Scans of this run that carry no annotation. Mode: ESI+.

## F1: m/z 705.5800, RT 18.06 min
184.049 ... 1000 | 185.057 ... 289 | 186.057 ... 107 | 687.606 ... 85 | 686.551 ... 34

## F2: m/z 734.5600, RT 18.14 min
184.045 ... 1000 | 185.055 ... 258 | 186.044 ... 105

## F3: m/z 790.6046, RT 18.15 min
732.442 ... 1000 | 183.969 ... 146 | 649.431 ... 144

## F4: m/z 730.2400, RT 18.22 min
681.047 ... 1000 | 184.011 ... 435 | 237.015 ... 172 | 711.514 ... 33 | 679.773 ... 32

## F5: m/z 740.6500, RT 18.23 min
183.975 ... 1000 | 184.986 ... 263 | 722.545 ... 105 | 185.996 ... 87 | 599.420 ... 30

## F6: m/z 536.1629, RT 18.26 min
281.051 ... 1000 | 415.036 ... 455 | 299.061 ... 422 | 149.045 ... 328 | 147.065 ... 209 | 341.017 ... 167 | 326.965 ... 140 | 221.084 ... 132 | 344.976 ... 97 | 223.063 ... 86 | 359.028 ... 70 | 503.107 ... 30

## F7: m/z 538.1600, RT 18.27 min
283.048 ... 1000 | 281.051 ... 881 | 417.034 ... 672 | 149.044 ... 593 | 301.059 ... 431 | 282.051 ... 406 | 299.061 ... 379 | 147.065 ... 363 | 343.015 ... 216 | 328.963 ... 200 | 151.041 ... 172 | 300.062 ... 163 | 221.084 ... 156 | 346.973 ... 151

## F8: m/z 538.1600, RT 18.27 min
521.014 ... 1000 | 505.044 ... 412 | 282.998 ... 154 | 281.003 ... 114 | 282.002 ... 52

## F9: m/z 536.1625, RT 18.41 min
281.051 ... 1000 | 415.036 ... 432 | 299.061 ... 415 | 149.045 ... 322 | 147.065 ... 209 | 341.017 ... 161 | 326.965 ... 139 | 221.084 ... 134 | 344.975 ... 95 | 223.063 ... 88 | 359.028 ... 65

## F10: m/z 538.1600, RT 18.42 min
521.015 ... 1000 | 505.030 ... 392 | 282.984 ... 145 | 280.983 ... 107 | 281.996 ... 58 | 504.177 ... 36

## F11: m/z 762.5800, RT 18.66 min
184.073 ... 1000 | 186.077 ... 480 | 185.076 ... 457 | 187.081 ... 104 | 124.999 ... 40

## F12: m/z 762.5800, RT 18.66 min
184.002 ... 1000 | 185.009 ... 548 | 185.992 ... 502 | 186.955 ... 158

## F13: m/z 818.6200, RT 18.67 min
184.000 ... 1000 | 760.519 ... 579 | 780.557 ... 320 | 677.507 ... 282 | 759.498 ... 106 | 781.463 ... 88 | 633.436 ... 41 | 631.462 ... 31

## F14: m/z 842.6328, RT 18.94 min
184.073 ... 1000 | 659.502 ... 703 | 146.982 ... 282 | 637.518 ... 114 | 150.902 ... 76 | 783.493 ... 75 | 256.055 ... 65 | 403.343 ... 65 | 208.853 ... 65 | 341.324 ... 61 | 91.960 ... 61 | 321.968 ... 61 | 592.969 ... 60 | 99.950 ... 60

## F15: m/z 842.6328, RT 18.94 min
784.536 ... 1000 | 783.455 ... 761 | 657.617 ... 155 | 659.459 ... 111 | 656.795 ... 63 | 655.709 ... 30

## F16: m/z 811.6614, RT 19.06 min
183.961 ... 1000 | 753.522 ... 912 | 184.959 ... 301 | 185.964 ... 167 | 752.843 ... 41

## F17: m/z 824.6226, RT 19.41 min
184.073 ... 1000 | 185.076 ... 202 | 198.089 ... 138 | 186.077 ... 65

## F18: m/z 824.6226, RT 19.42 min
766.505 ... 1000 | 765.390 ... 941 | 544.247 ... 756 | 184.002 ... 511 | 792.459 ... 285 | 764.409 ... 188 | 570.283 ... 167 | 184.995 ... 122 | 504.346 ... 98 | 807.540 ... 67 | 490.177 ... 64 | 639.553 ... 60 | 528.353 ... 52 | 198.125 ... 50

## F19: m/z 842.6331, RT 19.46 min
784.476 ... 1000 | 657.524 ... 629 | 783.510 ... 610 | 701.506 ... 193 | 183.999 ... 143 | 782.573 ... 136 | 458.329 ... 89 | 656.679 ... 89 | 462.256 ... 84 | 806.212 ... 69 | 825.250 ... 58 | 824.499 ... 47 | 655.424 ... 45 | 814.505 ... 40

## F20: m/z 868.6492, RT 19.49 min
810.512 ... 1000 | 809.474 ... 300 | 808.468 ... 232 | 683.614 ... 124 | 682.799 ... 47 | 832.486 ... 42 | 184.050 ... 40 | 818.441 ... 38 | 584.343 ... 37 | 816.506 ... 36 | 504.216 ... 33 | 586.221 ... 32

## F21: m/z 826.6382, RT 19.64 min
767.580 ... 1000 | 641.666 ... 997 | 464.376 ... 753 | 768.603 ... 715 | 184.104 ... 299 | 682.856 ... 155 | 794.371 ... 147 | 463.416 ... 139 | 184.899 ... 128 | 796.928 ... 123 | 627.783 ... 122 | 370.312 ... 119 | 739.605 ... 115 | 672.090 ... 103

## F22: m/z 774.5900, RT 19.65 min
183.991 ... 1000 | 184.971 ... 229 | 390.201 ... 130 | 185.984 ... 71 | 385.150 ... 47

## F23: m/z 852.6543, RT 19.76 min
794.535 ... 1000 | 793.490 ... 263 | 490.287 ... 112 | 834.575 ... 100 | 792.576 ... 91 | 817.763 ... 68 | 816.662 ... 59 | 598.512 ... 57 | 835.564 ... 55 | 820.540 ... 47 | 464.209 ... 46 | 465.319 ... 42 | 832.510 ... 42 | 184.068 ... 41

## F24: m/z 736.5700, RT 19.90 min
184.073 ... 1000 | 185.076 ... 245 | 186.077 ... 102

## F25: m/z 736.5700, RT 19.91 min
184.005 ... 1000 | 185.020 ... 287 | 186.012 ... 113

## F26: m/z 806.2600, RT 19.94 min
237.079 ... 1000 | 238.079 ... 288 | 239.075 ... 267 | 184.073 ... 76 | 311.097 ... 69 | 163.060 ... 38

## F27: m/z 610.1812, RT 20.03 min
355.069 ... 1000 | 221.084 ... 337 | 281.051 ... 227 | 400.984 ... 163 | 266.999 ... 158 | 285.010 ... 148 | 149.045 ... 117 | 415.036 ... 108 | 299.061 ... 101 | 147.065 ... 74 | 239.095 ... 69 | 326.965 ... 36 | 418.995 ... 33

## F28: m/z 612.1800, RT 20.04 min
357.067 ... 1000 | 355.069 ... 679 | 356.070 ... 475 | 221.084 ... 384 | 281.051 ... 228 | 402.982 ... 192 | 149.045 ... 179 | 283.048 ... 157 | 223.080 ... 151 | 266.999 ... 136 | 417.034 ... 135 | 285.009 ... 133 | 147.065 ... 116 | 222.085 ... 113

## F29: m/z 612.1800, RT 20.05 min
357.052 ... 1000 | 355.067 ... 656 | 356.078 ... 524 | 579.074 ... 85 | 221.073 ... 54 | 373.064 ... 53 | 283.056 ... 49 | 281.032 ... 47 | 595.073 ... 32

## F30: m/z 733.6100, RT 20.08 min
184.073 ... 1000 | 185.077 ... 251 | 186.077 ... 106

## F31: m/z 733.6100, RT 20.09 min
183.968 ... 1000 | 184.963 ... 338 | 715.566 ... 151 | 186.052 ... 123

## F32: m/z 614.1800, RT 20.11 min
357.067 ... 1000 | 359.064 ... 566 | 358.067 ... 473 | 223.080 ... 297 | 221.084 ... 255 | 356.070 ... 244 | 283.047 ... 240 | 355.069 ... 228 | 404.980 ... 179 | 222.084 ... 172 | 149.044 ... 142 | 268.995 ... 141 | 287.006 ... 137 | 419.031 ... 124

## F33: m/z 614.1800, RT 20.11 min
357.047 ... 1000 | 359.026 ... 695 | 358.037 ... 492 | 356.077 ... 262 | 355.058 ... 178 | 581.044 ... 113 | 283.100 ... 68 | 596.953 ... 59 | 223.053 ... 50 | 375.118 ... 42 | 373.083 ... 36 | 220.997 ... 32 | 374.134 ... 30 | 222.049 ... 30

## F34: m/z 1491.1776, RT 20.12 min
943.566 ... 1000 | 760.539 ... 735 | 731.601 ... 468 | 774.559 ... 82 | 730.934 ... 35

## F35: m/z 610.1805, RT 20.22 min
355.069 ... 1000 | 221.084 ... 436 | 281.050 ... 327 | 266.998 ... 268 | 285.009 ... 250 | 400.984 ... 234 | 149.044 ... 186 | 299.061 ... 129 | 147.065 ... 106 | 415.036 ... 101 | 239.094 ... 80 | 326.965 ... 61 | 344.975 ... 40 | 418.994 ... 31

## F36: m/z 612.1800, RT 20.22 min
357.067 ... 1000 | 355.069 ... 640 | 221.084 ... 386 | 356.070 ... 349 | 281.050 ... 214 | 402.982 ... 192 | 283.048 ... 171 | 223.081 ... 168 | 266.999 ... 146 | 149.044 ... 141 | 417.033 ... 127 | 287.006 ... 126 | 285.009 ... 125 | 147.065 ... 121

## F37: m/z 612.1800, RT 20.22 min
357.068 ... 1000 | 355.053 ... 601 | 356.078 ... 385 | 579.050 ... 96 | 221.134 ... 60 | 371.182 ... 50 | 283.131 ... 49 | 373.226 ... 42 | 281.104 ... 36

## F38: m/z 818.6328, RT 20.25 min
760.517 ... 1000 | 184.025 ... 223 | 759.693 ... 114 | 677.490 ... 104

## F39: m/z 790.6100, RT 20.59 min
184.073 ... 1000 | 185.076 ... 411 | 186.077 ... 379 | 187.081 ... 80 | 124.999 ... 30

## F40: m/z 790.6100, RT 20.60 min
183.953 ... 1000 | 184.960 ... 419 | 185.965 ... 359 | 186.946 ... 77

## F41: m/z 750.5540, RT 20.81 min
184.073 ... 1000 | 551.327 ... 490 | 607.391 ... 353 | 495.266 ... 261 | 185.076 ... 187 | 663.452 ... 91 | 146.981 ... 86 | 186.078 ... 63 | 387.287 ... 43

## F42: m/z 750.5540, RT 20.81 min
663.407 ... 1000 | 184.070 ... 210 | 607.347 ... 106 | 625.557 ... 106 | 626.525 ... 102 | 392.327 ... 71 | 390.210 ... 65 | 185.019 ... 62 | 364.303 ... 34

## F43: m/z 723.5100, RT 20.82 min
664.510 ... 1000 | 663.420 ... 517 | 625.590 ... 122 | 599.537 ... 110 | 608.361 ... 73 | 607.300 ... 68 | 705.559 ... 52 | 577.556 ... 37 | 706.347 ... 32 | 665.703 ... 31

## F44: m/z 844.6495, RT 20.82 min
659.518 ... 1000 | 786.570 ... 878 | 183.954 ... 676 | 785.485 ... 504 | 550.306 ... 94 | 760.585 ... 91 | 784.527 ... 61 | 268.081 ... 57 | 686.431 ... 49 | 534.407 ... 44 | 803.775 ... 33 | 502.360 ... 32

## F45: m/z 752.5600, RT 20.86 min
611.426 ... 1000 | 364.163 ... 838 | 390.183 ... 786 | 389.191 ... 440 | 363.180 ... 197 | 734.458 ... 187 | 665.338 ... 80 | 664.361 ... 33

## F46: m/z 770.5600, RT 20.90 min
629.494 ... 1000 | 628.674 ... 219 | 711.401 ... 105 | 627.524 ... 78 | 183.993 ... 39

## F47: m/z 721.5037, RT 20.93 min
184.073 ... 1000 | 185.076 ... 293 | 186.077 ... 161

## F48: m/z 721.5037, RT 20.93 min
184.041 ... 1000 | 184.964 ... 402 | 186.064 ... 189 | 597.402 ... 57 | 480.102 ... 38

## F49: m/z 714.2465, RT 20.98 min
236.997 ... 1000 | 311.019 ... 128 | 371.008 ... 116 | 354.978 ... 73 | 206.977 ... 65 | 444.996 ... 57 | 384.974 ... 56 | 458.993 ... 47 | 378.173 ... 42 | 607.065 ... 41

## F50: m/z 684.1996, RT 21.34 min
341.017 ... 1000 | 355.069 ... 500 | 359.028 ... 440 | 221.084 ... 413 | 429.088 ... 253 | 149.045 ... 214 | 281.051 ... 191 | 225.043 ... 185 | 400.984 ... 156 | 207.032 ... 136 | 147.065 ... 128 | 266.999 ... 126 | 285.009 ... 125 | 299.061 ... 76

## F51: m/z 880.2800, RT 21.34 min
237.079 ... 1000 | 238.080 ... 258 | 239.075 ... 221 | 163.060 ... 47 | 311.097 ... 47 | 207.068 ... 37

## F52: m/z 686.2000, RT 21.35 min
341.017 ... 1000 | 343.015 ... 985 | 221.084 ... 643 | 342.018 ... 577 | 357.067 ... 529 | 355.069 ... 478 | 361.026 ... 461 | 359.028 ... 407 | 149.045 ... 398 | 431.086 ... 334 | 356.070 ... 306 | 225.043 ... 296 | 147.065 ... 250 | 360.029 ... 250

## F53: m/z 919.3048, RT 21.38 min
834.517 ... 1000 | 859.787 ... 432 | 787.626 ... 249 | 858.473 ... 128 | 492.165 ... 122 | 861.481 ... 119 | 860.645 ... 112 | 836.405 ... 95 | 833.663 ... 59 | 576.338 ... 58 | 614.943 ... 56 | 901.705 ... 54 | 649.354 ... 46 | 905.460 ... 43

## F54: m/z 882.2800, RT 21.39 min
237.079 ... 1000 | 239.075 ... 565 | 238.079 ... 438 | 240.077 ... 103 | 163.060 ... 51 | 313.095 ... 43 | 311.097 ... 37 | 223.062 ... 31 | 207.069 ... 30

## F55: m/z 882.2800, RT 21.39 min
833.044 ... 1000 | 237.080 ... 128 | 239.085 ... 64 | 238.058 ... 55 | 831.439 ... 38

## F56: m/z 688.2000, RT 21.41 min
343.015 ... 1000 | 357.066 ... 482 | 344.015 ... 410 | 345.012 ... 408 | 361.025 ... 396 | 221.084 ... 359 | 149.045 ... 359 | 342.018 ... 332 | 223.080 ... 303 | 341.017 ... 303 | 222.084 ... 224 | 359.062 ... 206 | 431.086 ... 205 | 358.068 ... 204

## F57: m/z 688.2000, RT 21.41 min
431.018 ... 1000 | 432.993 ... 875 | 432.020 ... 556 | 430.054 ... 243 | 356.992 ... 210 | 342.940 ... 170 | 428.989 ... 128 | 359.025 ... 112 | 358.080 ... 79 | 341.929 ... 76 | 356.084 ... 75 | 344.942 ... 74 | 343.928 ... 66 | 340.924 ... 58

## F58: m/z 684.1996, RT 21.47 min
341.017 ... 1000 | 355.069 ... 560 | 359.027 ... 424 | 221.084 ... 424 | 429.088 ... 357 | 149.044 ... 184 | 281.050 ... 170 | 225.042 ... 156 | 400.984 ... 143 | 147.065 ... 117 | 207.032 ... 116 | 266.998 ... 115 | 285.009 ... 101 | 239.094 ... 77

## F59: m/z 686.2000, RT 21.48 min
343.015 ... 1000 | 341.017 ... 944 | 221.084 ... 578 | 357.067 ... 545 | 361.025 ... 520 | 342.017 ... 501 | 355.069 ... 473 | 431.086 ... 455 | 359.028 ... 383 | 149.044 ... 368 | 356.070 ... 304 | 225.043 ... 271 | 402.982 ... 231 | 360.029 ... 216

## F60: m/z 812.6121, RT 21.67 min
184.003 ... 1000 | 752.502 ... 633 | 753.502 ... 229 | 628.591 ... 102 | 754.522 ... 69 | 751.557 ... 62 | 629.598 ... 34 | 627.567 ... 33

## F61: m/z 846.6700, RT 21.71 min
788.616 ... 1000 | 184.033 ... 361 | 787.656 ... 185 | 524.312 ... 53 | 492.382 ... 37 | 828.738 ... 33 | 661.685 ... 32

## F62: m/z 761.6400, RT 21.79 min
184.002 ... 1000 | 185.008 ... 271 | 743.653 ... 154 | 185.995 ... 103

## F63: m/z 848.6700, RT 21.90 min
184.004 ... 1000 | 789.529 ... 144 | 790.559 ... 142 | 237.079 ... 115 | 810.593 ... 73 | 355.022 ... 40 | 665.530 ... 35 | 663.611 ... 34

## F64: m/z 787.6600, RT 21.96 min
183.955 ... 1000 | 184.983 ... 286 | 769.541 ... 166 | 185.978 ... 91

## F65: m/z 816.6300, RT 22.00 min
184.035 ... 1000 | 185.016 ... 244 | 186.014 ... 110

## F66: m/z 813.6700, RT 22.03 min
184.028 ... 1000 | 185.023 ... 244 | 795.703 ... 154 | 186.071 ... 65

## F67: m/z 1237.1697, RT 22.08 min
1188.860 ... 1000 | 1130.857 ... 611 | 1202.979 ... 353 | 1114.990 ... 305 | 1100.976 ... 254 | 1205.083 ... 138 | 1221.087 ... 135 | 1220.455 ... 94 | 1026.859 ... 76 | 1100.085 ... 73 | 1114.356 ... 70 | 1012.990 ... 50 | 937.157 ... 31 | 1189.646 ... 31

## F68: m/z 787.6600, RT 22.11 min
184.018 ... 1000 | 184.979 ... 237 | 769.611 ... 122 | 186.005 ... 76

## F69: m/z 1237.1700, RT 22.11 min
1188.087 ... 1000 | 1113.963 ... 760 | 1202.070 ... 655 | 1129.975 ... 619 | 1099.925 ... 543 | 1203.792 ... 438 | 1219.960 ... 332 | 1025.911 ... 267 | 1187.376 ... 228 | 1113.164 ... 150 | 1129.086 ... 138 | 1219.264 ... 113 | 1201.190 ... 87 | 1098.820 ... 79

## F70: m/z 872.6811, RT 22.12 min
814.606 ... 1000 | 813.460 ... 442 | 183.931 ... 276 | 687.520 ... 147 | 790.513 ... 90 | 843.011 ... 48 | 502.248 ... 44 | 826.666 ... 36 | 689.570 ... 35 | 550.341 ... 31 | 854.701 ... 31

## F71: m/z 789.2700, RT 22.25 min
183.989 ... 1000 | 237.023 ... 258 | 238.018 ... 104 | 745.456 ... 82 | 184.989 ... 64 | 746.437 ... 42

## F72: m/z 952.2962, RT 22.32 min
903.165 ... 1000 | 902.479 ... 224 | 237.005 ... 222 | 681.048 ... 87 | 607.055 ... 39 | 311.014 ... 34

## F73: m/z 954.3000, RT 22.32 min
237.079 ... 1000 | 238.080 ... 256 | 239.076 ... 193 | 311.097 ... 55 | 163.060 ... 45 | 207.068 ... 42 | 223.063 ... 39

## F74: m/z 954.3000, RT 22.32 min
905.073 ... 1000 | 904.052 ... 198 | 236.951 ... 141 | 237.946 ... 52 | 683.067 ... 42 | 238.980 ... 35

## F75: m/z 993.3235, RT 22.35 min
904.883 ... 1000 | 830.898 ... 234 | 816.988 ... 130 | 933.512 ... 85 | 221.023 ... 67 | 770.966 ... 59 | 957.523 ... 56 | 742.932 ... 49 | 341.079 ... 47 | 908.375 ... 46 | 853.574 ... 40 | 668.880 ... 36 | 934.638 ... 35 | 683.013 ... 34

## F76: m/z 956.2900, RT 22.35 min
237.079 ... 1000 | 239.075 ... 499 | 238.079 ... 447 | 240.077 ... 96 | 163.060 ... 60 | 311.097 ... 47 | 223.064 ... 41 | 313.095 ... 39 | 207.068 ... 38

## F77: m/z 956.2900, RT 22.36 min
907.211 ... 1000 | 906.591 ... 288 | 237.048 ... 110 | 239.056 ... 78 | 238.080 ... 61 | 685.219 ... 32 | 683.136 ... 32

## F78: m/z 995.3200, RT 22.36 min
907.033 ... 1000 | 833.086 ... 257 | 906.100 ... 103 | 222.151 ... 55 | 812.305 ... 53 | 946.385 ... 53 | 610.157 ... 47 | 855.925 ... 43 | 206.993 ... 43 | 912.627 ... 42 | 698.972 ... 40 | 745.014 ... 40 | 278.272 ... 38 | 818.864 ... 36

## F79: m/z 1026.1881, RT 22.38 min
729.921 ... 1000 | 149.044 ... 550 | 221.084 ... 408 | 595.935 ... 382 | 728.921 ... 373 | 147.065 ... 354 | 655.904 ... 274 | 594.933 ... 247 | 460.949 ... 236 | 743.978 ... 234 | 534.969 ... 225 | 535.971 ... 212 | 654.897 ... 181 | 400.984 ... 178

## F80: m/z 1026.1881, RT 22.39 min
993.981 ... 1000 | 905.996 ... 250 | 1010.119 ... 117 | 905.002 ... 40 | 994.649 ... 33

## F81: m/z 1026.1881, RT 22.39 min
728.921 ... 1000 | 221.084 ... 504 | 149.045 ... 489 | 594.936 ... 472 | 147.065 ... 340 | 534.969 ... 337 | 654.902 ... 272 | 460.950 ... 270 | 742.972 ... 266 | 400.984 ... 256 | 281.051 ... 235 | 668.953 ... 166 | 341.017 ... 156 | 608.989 ... 131

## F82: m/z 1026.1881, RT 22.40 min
993.021 ... 1000 | 905.011 ... 289 | 1009.029 ... 138 | 831.099 ... 32

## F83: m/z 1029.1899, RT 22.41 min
995.941 ... 1000 | 908.076 ... 220 | 1011.957 ... 169 | 907.253 ... 51

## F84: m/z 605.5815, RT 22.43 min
588.482 ... 1000 | 299.266 ... 858 | 570.533 ... 816 | 346.320 ... 729 | 569.771 ... 74 | 345.423 ... 55 | 300.343 ... 51

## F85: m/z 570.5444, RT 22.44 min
570.545 ... 1000 | 272.308 ... 776 | 225.159 ... 391 | 299.260 ... 295 | 254.272 ... 207 | 328.400 ... 137 | 134.998 ... 95 | 271.333 ... 78 | 149.081 ... 48 | 496.499 ... 48 | 123.103 ... 47 | 137.102 ... 46 | 120.971 ... 44 | 207.182 ... 40

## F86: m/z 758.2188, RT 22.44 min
281.051 ... 1000 | 341.018 ... 705 | 221.085 ... 481 | 415.037 ... 469 | 149.045 ... 455 | 299.062 ... 419 | 355.070 ... 392 | 359.029 ... 298 | 147.066 ... 278 | 225.043 ... 198 | 184.073 ... 193 | 282.052 ... 174 | 342.018 ... 162 | 429.089 ... 149

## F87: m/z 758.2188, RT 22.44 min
281.048 ... 1000 | 503.046 ... 940 | 429.058 ... 577 | 341.024 ... 217 | 355.067 ... 159 | 299.024 ... 143 | 415.002 ... 118 | 221.088 ... 56 | 265.033 ... 35

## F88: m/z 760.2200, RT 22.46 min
281.050 ... 1000 | 149.045 ... 610 | 221.084 ... 572 | 341.017 ... 563 | 283.047 ... 498 | 343.015 ... 478 | 299.061 ... 447 | 417.034 ... 443 | 282.051 ... 405 | 147.065 ... 370 | 342.017 ... 348 | 355.069 ... 334 | 184.073 ... 280 | 357.067 ... 278

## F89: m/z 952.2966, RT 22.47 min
903.198 ... 1000 | 237.063 ... 205 | 902.490 ... 149 | 681.256 ... 57 | 607.142 ... 37 | 311.079 ... 36 | 901.367 ... 30

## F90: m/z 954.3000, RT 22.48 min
237.079 ... 1000 | 238.079 ... 218 | 239.075 ... 195 | 311.097 ... 48 | 163.060 ... 38

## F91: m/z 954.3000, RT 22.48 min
905.219 ... 1000 | 904.458 ... 167 | 237.053 ... 151 | 238.045 ... 51 | 683.236 ... 46 | 239.048 ... 41

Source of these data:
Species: Homo sapiens
MS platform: LTQ Velos ETD
Clinical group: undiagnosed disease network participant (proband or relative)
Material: blood plasma
Method: LC-MS/MS lipidomics, positive mode
Data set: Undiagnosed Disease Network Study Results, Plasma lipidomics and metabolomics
